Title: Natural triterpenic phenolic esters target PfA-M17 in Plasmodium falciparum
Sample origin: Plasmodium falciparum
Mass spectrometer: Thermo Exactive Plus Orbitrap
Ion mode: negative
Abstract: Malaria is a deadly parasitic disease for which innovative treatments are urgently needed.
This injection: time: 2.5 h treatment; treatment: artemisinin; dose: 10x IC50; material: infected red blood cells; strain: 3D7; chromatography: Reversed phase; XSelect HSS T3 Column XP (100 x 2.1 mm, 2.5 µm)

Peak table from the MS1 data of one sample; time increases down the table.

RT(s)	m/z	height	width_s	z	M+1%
1285	810.525	1.3e6	78	-	-
1285	339.300	9.0e5	7	1	28
1286	640.524	4.0e6	4	1	39
1286	471.378	2.4e6	11	1	26
1286	399.321	1.9e6	6	1	26
1286	418.289	9.2e5	6	-	-
1286	397.342	7.7e5	6	1	19
1286	529.383	4.4e5	6	1	31
1286	405.311	4.0e5	12	-	-
1286	582.446	3.5e6	6	1	34
1286	473.321	1.0e6	4	1	24
1286	445.326	8.4e5	6	1	23
1286	786.525	6.6e5	80	1	44
1286	297.253	6.6e5	5	-	-
1286	711.597	5.1e5	4	1	42
1286	515.404	5.1e5	6	1	26
1286	497.394	4.6e5	6	1	27
1286	459.342	4.4e5	6	-	-
1287	356.294	3.7e5	5	-	-
1287	748.518	5.5e5	48	-	-
1288	286.237	1.3e6	6	1	17
1288	481.363	9.1e5	12	-	-
1288	349.248	5.0e5	6	-	-
1290	423.358	5.7e5	6	-	-
1290	421.306	7.6e5	7	1	25
1290	811.529	6.0e5	78	-	-
1290	851.752	4.6e5	5	1	50
1290	459.334	4.4e5	5	1	24
1291	855.784	3.3e6	5	1	57
1291	488.409	3.2e6	6	-	-
1291	503.421	6.2e5	5	1	32
1291	533.412	1.7e6	6	1	25
1291	532.416	8.5e5	6	-	-
1292	460.353	4.0e5	7	1	24
1292	441.404	4.0e5	5	1	28
1292	295.238	3.9e5	5	-	-
1293	370.258	4.6e5	5	1	18
1294	338.269	8.7e5	6	1	23
1294	373.269	7.8e5	5	1	20
1294	266.211	5.7e5	7	1	18
1295	272.222	1.1e6	5	1	18
1295	379.295	6.0e5	7	1	26
1295	357.311	2.1e6	6	1	23
1295	417.331	9.3e5	6	1	23
1296	468.379	9.6e5	7	1	28
1297	459.306	3.7e5	6	1	27
1297	475.390	3.8e6	5	1	26
1297	747.515	1.2e6	51	-	-
1297	474.394	9.6e5	5	-	-
1297	519.397	7.9e5	5	1	25
1297	827.754	4.1e5	3	1	57
1297	518.401	3.7e5	5	-	-
1298	435.321	6.5e5	6	1	27
1298	761.578	5.8e5	51	1	44
1298	442.363	4.5e5	6	1	28
1298	428.311	2.9e6	5	1	22
1298	324.253	1.9e6	5	1	19
1298	455.420	1.1e6	5	1	31
1298	384.253	9.7e5	5	1	25
1298	423.357	8.3e5	5	1	29
1298	459.334	6.6e5	5	1	28
1298	528.472	5.1e5	6	1	33
1298	462.369	3.8e5	5	1	29
1299	397.342	7.9e5	6	1	29
1301	457.399	8.0e5	9	1	29
1301	427.316	4.4e5	13	1	24
1302	385.342	1.9e6	6	1	24
1303	334.238	1.3e6	6	1	23
1303	481.399	1.9e6	7	1	32
1303	432.383	1.2e6	10	1	31
1304	299.269	1.4e6	15	1	18
1304	382.295	6.4e5	7	1	19
1304	395.363	4.0e5	8	1	27
1304	343.295	3.8e5	7	1	23
1305	385.306	1.0e6	5	1	22
1305	426.332	4.1e5	6	1	22
1305	413.337	3.9e5	12	1	25
1305	359.290	2.7e6	15	1	22
1305	378.336	2.0e6	6	1	26
1305	521.394	1.2e6	6	1	32
1305	484.374	9.5e5	6	1	28
1305	414.313	4.6e5	7	-	-
1306	466.388	4.4e5	6	1	31
1307	469.399	8.2e5	5	1	26
1307	434.289	5.2e5	7	-	-
1308	406.342	1.0e6	9	1	25
1309	484.410	3.6e5	7	1	33
1309	485.358	1.8e6	6	1	27
1309	354.264	7.8e5	6	1	19
1310	455.347	8.5e5	7	1	25
1310	445.326	5.7e5	8	1	23
1311	498.353	5.6e5	6	1	27
1311	286.237	4.7e5	6	1	16
1312	415.353	2.6e6	8	1	25
1312	317.211	7.3e5	12	-	-
1312	503.421	5.8e5	5	1	34
1312	338.269	3.9e5	5	1	17
1312	509.391	3.7e5	6	-	-
1313	488.410	3.3e6	6	-	-
1313	533.412	2.0e6	7	1	25
